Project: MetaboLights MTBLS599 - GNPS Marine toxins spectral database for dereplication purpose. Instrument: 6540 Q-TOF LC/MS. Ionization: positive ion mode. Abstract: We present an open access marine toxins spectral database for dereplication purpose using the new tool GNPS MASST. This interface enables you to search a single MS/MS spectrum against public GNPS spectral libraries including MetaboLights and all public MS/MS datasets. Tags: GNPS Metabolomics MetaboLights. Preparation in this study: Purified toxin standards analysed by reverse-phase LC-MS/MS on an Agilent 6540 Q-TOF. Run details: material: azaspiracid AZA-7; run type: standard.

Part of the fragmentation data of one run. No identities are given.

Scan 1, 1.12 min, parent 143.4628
mass/charge	I %
62.0584	6
62.9285	100
64.9264	39
65.0380	17
67.0539	15
69.0699	5
71.9284	5
72.9373	7
77.0380	25
79.0538	13
81.0694	27
84.0800	32
89.0593	9
90.9757	12
91.0541	13
93.0678	7
94.0644	5
95.0849	9
99.0432	6
102.0905	61
103.0949	7
105.0700	6
107.0478	6
123.1161	17

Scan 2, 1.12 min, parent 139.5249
mass/charge	I %
62.9284	100
64.9266	41
65.0381	9
67.0536	14
70.0649	8
72.9368	10
77.0374	20
79.0541	14
80.0494	8
81.0702	27
84.0799	30
84.9592	6
90.9759	10
91.0539	13
93.0693	10
99.0432	7
102.0906	55
123.1154	20
128.0593	5

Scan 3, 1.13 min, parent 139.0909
mass/charge	I %
62.0596	8
62.9286	100
64.9264	35
65.0379	9
67.0538	17
67.9337	8
72.9361	8
73.0282	5
77.0378	32
79.0540	11
81.0692	26
84.0807	25
90.9758	14
91.0531	10
93.0658	5
95.0849	6
99.0438	8
102.0905	62
121.0979	6
123.0792	6
123.1165	17

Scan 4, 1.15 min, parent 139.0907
mass/charge	I %
62.0590	6
62.9285	100
64.9265	36
65.0379	15
67.0540	14
71.9290	6
72.0803	6
72.9362	11
77.0374	23
79.0535	13
81.0698	25
84.0798	23
89.0582	6
90.9762	15
91.0532	11
93.0686	8
99.0421	5
102.0907	43
105.0687	7
123.1158	20

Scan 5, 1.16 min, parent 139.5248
mass/charge	I %
62.9284	100
64.9264	35
65.0386	13
67.0543	14
71.9289	6
72.9361	8
73.0287	7
77.0383	33
79.0540	14
81.0695	23
84.0804	24
84.9586	5
89.0591	6
90.9766	13
91.0536	16
93.0684	10
95.0839	6
99.0439	8
102.0903	43
107.0486	8
109.0636	6
122.9246	5
123.1165	13

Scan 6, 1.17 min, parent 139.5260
mass/charge	I %
62.9286	100
64.9264	43
65.0379	9
67.0529	16
73.0270	6
77.0381	26
79.0541	19
81.0692	27
84.0805	27
89.0588	5
90.9751	12
91.0532	10
93.0694	7
94.0642	5
95.0848	7
99.0434	10
102.0909	46
107.0489	6
123.0805	8
123.1164	15

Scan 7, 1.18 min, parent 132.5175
mass/charge	I %
62.9287	100
64.9263	34
65.0374	8
67.0538	16
67.9353	6
69.0705	5
71.9270	6
72.9361	7
77.0378	22
79.0538	11
80.9476	6
81.0694	23
84.0805	16
84.9594	6
89.0596	7
90.9761	13
91.0540	9
93.0700	6
94.0644	6
95.0842	9
102.0902	23
105.0678	7
107.0490	5
123.1151	18

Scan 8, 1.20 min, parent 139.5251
mass/charge	I %
62.9286	100
64.9261	39
65.0373	13
67.0539	13
67.9340	6
69.0689	7
70.0650	6
72.9363	11
73.0277	7
77.0380	28
79.0536	21
81.0688	17
84.0800	23
84.9581	5
89.0581	6
90.9766	15
91.0530	17
95.0844	9
102.0907	28
107.0472	5
123.1161	13
123.9392	5

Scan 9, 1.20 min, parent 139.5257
mass/charge	I %
62.9286	100
64.9266	32
65.0381	13
67.0540	11
67.9339	7
70.0656	6
72.9365	8
73.0270	6
77.0384	29
79.0529	17
81.0700	25
84.0803	27
89.0587	9
90.9758	13
91.0531	12
95.0853	7
99.0436	11
102.0912	28
107.0481	7
123.1151	20

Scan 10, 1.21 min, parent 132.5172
mass/charge	I %
62.9284	100
64.9267	36
67.0536	14
69.0689	6
72.9363	7
77.0381	24
79.0542	12
81.0691	27
83.0478	6
84.0813	18
90.9757	16
91.0539	16
95.0846	6
102.0906	43
107.0476	6
123.0794	5
123.1162	15

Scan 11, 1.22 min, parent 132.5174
mass/charge	I %
62.9286	100
64.9265	45
67.0536	17
69.0694	9
71.9292	6
72.9362	8
73.0280	7
77.0381	32
78.0397	5
79.0534	10
80.9486	7
81.0701	14
83.0482	5
83.0848	8
84.0804	23
84.9590	6
87.0433	5
90.9758	15
91.0533	8
93.0681	6
95.0851	6
102.0905	28
123.1160	21

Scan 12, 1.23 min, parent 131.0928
mass/charge	I %
60.0800	5
62.9287	100
64.9265	39
65.0378	8
67.0544	11
70.0642	5
72.9370	8
73.0279	5
77.0381	24
79.0538	15
81.0689	17
84.0813	14
89.0591	7
90.9765	12
91.0528	10
93.0698	5
99.0431	6
102.0905	22
105.0692	9
123.1168	16
128.0605	5

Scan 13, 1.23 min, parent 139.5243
mass/charge	I %
62.9285	100
64.9268	34
67.0546	9
67.9334	5
69.0685	5
70.0647	6
72.9366	6
73.0272	6
77.0379	28
79.0536	10
81.0689	17
84.0799	23
89.0588	7
90.9755	11
91.0541	21
93.0695	7
99.0447	9
102.0905	27
107.0480	7
115.0522	5
123.1155	9

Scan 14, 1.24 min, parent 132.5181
mass/charge	I %
62.9285	100
64.9268	47
65.0375	9
67.0536	12
67.9346	6
70.0655	8
71.9279	6
72.9361	6
77.0381	31
79.0536	17
81.0691	24
84.0800	29
84.9599	6
90.9755	10
91.0526	13
93.0689	6
95.0851	6
97.0646	6
102.0910	33
105.0683	6
115.0529	6
123.1161	16

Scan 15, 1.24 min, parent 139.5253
mass/charge	I %
62.9286	100
64.9263	34
65.0386	9
67.0546	9
70.0661	7
72.9369	6
77.0378	25
79.0536	11
81.0694	19
84.0800	23
90.9765	10
91.0535	18
93.0689	6
102.0910	26
107.0843	5
109.0643	5
115.0402	6
115.0508	5
123.0803	5
123.1148	15

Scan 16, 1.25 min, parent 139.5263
mass/charge	I %
62.9283	100
64.9267	31
65.0374	12
67.0536	14
70.0647	7
72.9370	6
73.0276	7
77.0381	25
79.0534	11
81.0697	18
84.0798	17
87.0426	6
90.9758	7
91.0532	14
95.0844	7
102.0901	20
105.0690	10
115.0378	6
123.1154	18

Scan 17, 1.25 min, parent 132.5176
mass/charge	I %
62.9286	100
64.9266	40
65.0376	9
67.0538	11
67.9341	6
71.9291	5
72.9375	5
77.0387	27
79.0539	11
80.0484	6
81.0694	17
84.0800	18
87.0435	8
90.9770	16
91.0549	12
93.0698	5
99.0438	6
102.0901	33
123.1166	18

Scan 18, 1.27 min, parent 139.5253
mass/charge	I %
62.9285	100
64.9263	30
65.0381	9
67.0540	7
69.0690	7
72.9346	5
73.0270	5
77.0383	20
79.0531	10
81.0696	20
83.0490	6
84.0803	22
89.0595	10
90.9764	9
91.0540	13
95.0842	7
102.0910	23
112.8956	6
115.0530	6
123.1158	15

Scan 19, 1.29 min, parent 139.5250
mass/charge	I %
62.9285	100
64.9264	29
65.0380	10
67.0536	12
67.9339	8
69.0695	5
77.0386	24
79.0525	14
81.0694	20
84.0801	19
90.9758	14
91.0536	13
93.0681	6
95.0852	5
99.0429	7
102.0904	24
105.0692	7
115.0547	5
120.0800	6
123.1154	11

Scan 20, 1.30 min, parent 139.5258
mass/charge	I %
62.9287	100
64.9266	37
65.0375	9
67.0542	9
67.9335	8
72.9367	11
73.0284	6
77.0379	36
79.0541	19
80.0497	7
81.0688	21
84.0797	22
87.0431	7
90.9759	11
91.0527	14
93.0692	5
95.0841	7
99.0432	7
102.0913	22
121.0994	5
123.1158	17

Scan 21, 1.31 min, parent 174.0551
mass/charge	I %
62.9284	100
64.9264	33
65.0381	11
67.0539	11
67.9345	6
72.9368	6
73.0264	9
77.0380	21
79.0540	12
81.0691	22
84.0799	14
90.9758	12
91.0538	14
99.0434	9
102.0901	31
105.0691	5
106.0649	5
107.0476	5
115.0526	6
123.1163	11
139.9135	6
145.0493	6

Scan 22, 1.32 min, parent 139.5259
mass/charge	I %
62.9286	100
64.9268	40
65.0385	7
67.0533	11
69.0700	6
71.9286	7
77.0380	26
79.0532	17
81.0686	21
84.0801	23
90.9761	15
91.0532	12
93.0682	6
97.0643	6
102.0896	22
105.0694	6
106.9492	7
109.0741	5
115.0522	5
123.1148	19

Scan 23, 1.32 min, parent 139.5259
mass/charge	I %
62.9285	100
64.9267	38
65.0380	11
67.0532	8
67.9353	7
72.9368	10
73.0276	8
77.0385	23
79.0532	18
80.0493	9
81.0691	21
84.0805	29
89.0605	6
90.9759	13
91.0536	13
93.0698	7
99.0428	7
102.0900	18
105.0692	8
112.8941	6
123.1156	20

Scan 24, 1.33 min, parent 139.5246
mass/charge	I %
62.9288	100
64.9268	43
65.0377	12
67.0537	20
67.9333	6
69.0692	6
71.0491	5
73.0287	8
77.0376	25
79.0541	9
81.0695	24
84.0798	17
90.9747	13
91.0529	8
93.0681	6
102.0907	29
107.0492	6
123.1159	14

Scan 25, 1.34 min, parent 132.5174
mass/charge	I %
62.9285	100
64.9263	38
65.0379	8
67.0538	17
67.9335	7
72.9361	7
73.0275	5
77.0381	37
79.0539	12
80.9484	5
81.0688	13
83.0484	6
84.0797	17
84.9588	5
89.0600	6
90.9750	12
91.0534	11
93.0681	5
102.0909	19
105.0688	6
107.0489	6
123.1168	11

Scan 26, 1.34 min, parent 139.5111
mass/charge	I %
62.9225	100
64.9206	39
65.0327	10
67.0468	14
69.0629	6
72.9298	8
77.0304	28
79.0454	10
81.0616	24
84.0721	17
87.0348	6
90.9672	8
91.0451	10
94.0564	6
102.0806	21
105.0600	7
106.9390	5
123.1032	11

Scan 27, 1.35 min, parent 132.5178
mass/charge	I %
62.9286	100
64.9270	38
65.0376	11
67.0538	14
67.9341	6
72.9364	5
77.0383	18
78.0436	6
79.0537	13
80.9462	6
81.0696	25
84.0800	16
90.9763	9
91.0536	9
93.0556	5
95.0848	10
102.0906	23
105.0685	7
107.0842	8
123.0768	5
123.1150	17

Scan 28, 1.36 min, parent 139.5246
mass/charge	I %
62.9285	100
64.9264	42
65.0376	8
67.0537	14
73.0284	7
77.0380	24
79.0539	14
81.0704	15
84.0804	21
89.0595	9
90.9768	12
91.0538	13
93.0684	7
94.0650	8
99.0434	6
102.0909	29
105.0703	6
112.8952	6
123.0799	8
123.1164	17

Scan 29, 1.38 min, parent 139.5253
mass/charge	I %
62.9285	100
64.9269	41
65.0384	12
67.0542	18
70.0646	5
72.9367	7
73.0276	8
77.0382	26
79.0545	12
80.0500	7
81.0685	16
83.0493	7
84.0807	20
84.9589	7
90.9758	16
91.0530	13
93.0687	7
95.0859	9
102.0910	19
107.0491	5
123.1155	10

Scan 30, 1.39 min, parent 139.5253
mass/charge	I %
62.9287	100
64.9264	39
65.0389	7
67.0535	10
70.0655	6
71.9293	6
77.0385	21
79.0532	14
80.0535	6
81.0690	18
84.0801	21
84.9587	7
87.0440	6
89.0586	5
90.9754	13
91.0539	16
95.0854	7
102.0901	22
107.0465	7
123.1166	15

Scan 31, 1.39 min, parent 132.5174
mass/charge	I %
62.9287	100
64.9270	48
65.0374	10
67.0536	11
72.9366	9
73.0270	6
77.0384	21
79.0534	15
81.0689	22
84.0805	20
90.9760	14
91.0537	15
94.0649	6
102.0908	19
105.0685	6
107.0476	5
123.1166	14

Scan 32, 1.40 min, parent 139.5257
mass/charge	I %
62.9284	100
64.9264	42
65.0381	7
67.0536	13
67.9337	7
70.0647	7
72.9378	7
77.0377	27
79.0538	17
81.0695	15
83.0472	6
84.0805	16
87.0420	6
90.9764	17
91.0550	11
102.0906	22
105.0691	8
115.0533	6
123.1158	15

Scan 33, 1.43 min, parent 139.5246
mass/charge	I %
62.9286	100
64.9268	30
65.0381	8
67.0533	10
67.9350	7
72.9356	6
73.0286	5
77.0379	27
79.0539	13
81.0701	19
84.0803	10
89.0588	8
90.9765	10
91.0535	17
102.0898	19
105.0688	7
107.0486	6
115.0521	7
123.1166	17

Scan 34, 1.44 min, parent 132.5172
mass/charge	I %
62.9286	100
64.9267	42
65.0378	9
67.0537	12
68.0487	5
72.9362	6
77.0382	25
79.0531	8
81.0696	13
84.0800	19
84.9585	6
90.9765	13
91.0531	16
93.0564	7
99.0425	5
102.0910	16
105.0686	6
123.1160	14

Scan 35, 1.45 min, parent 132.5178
mass/charge	I %
62.9284	100
64.9266	33
67.0535	10
69.0694	6
72.9366	5
77.0383	21
79.0539	9
81.0695	25
84.0805	14
89.0572	5
90.9755	11
91.0540	10
93.0693	8
102.0912	19
105.0686	7
107.0474	6
123.0794	6
123.1156	11

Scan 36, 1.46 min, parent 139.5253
mass/charge	I %
62.9286	100
64.9266	34
65.0379	8
67.0538	14
67.9339	8
72.9362	6
77.0385	34
79.0538	13
81.0696	20
84.0808	13
87.0443	5
89.0594	7
90.9759	9
91.0538	24
102.0906	20
115.0534	8
123.1153	16

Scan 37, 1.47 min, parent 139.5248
mass/charge	I %
62.9286	100
64.9266	43
65.0378	8
67.0534	10
67.9350	7
69.0694	6
70.0647	5
71.9288	5
72.9366	7
77.0378	24
78.0436	7
79.0536	11
81.0691	12
84.0803	17
90.9759	10
91.0534	12
99.0437	5
102.0904	18
105.0696	7
123.1161	9

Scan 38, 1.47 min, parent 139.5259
mass/charge	I %
62.9286	100
64.9263	40
65.0375	11
67.0538	16
67.9336	5
69.0682	6
72.9368	8
73.0285	6
77.0383	19
79.0536	18
81.0697	15
84.0804	17
89.0590	6
90.9758	11
91.0535	20
93.0697	6
102.0911	20
106.9504	6
107.0476	5
115.0529	7
117.0569	5
122.9235	6
123.1154	12

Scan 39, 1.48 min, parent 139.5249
mass/charge	I %
62.9288	100
64.9262	51
65.0373	8
67.0535	13
67.9342	7
69.0689	7
71.9287	6
72.9363	8
77.0379	25
79.0536	12
81.0692	19
84.0803	22
90.9765	13
91.0525	9
94.0659	5
99.0441	6
102.0906	18
107.0497	7
115.0541	6
123.1162	12

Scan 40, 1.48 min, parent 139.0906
mass/charge	I %
62.0591	5
62.9287	100
64.9268	34
65.0375	7
67.0548	10
67.9351	5
72.9362	7
77.0375	23
79.0539	9
80.0501	6
81.0699	14
84.0801	13
90.9755	12
91.0531	12
93.0686	6
95.0846	8
102.0910	15
103.0531	5
123.0803	6
123.1150	10
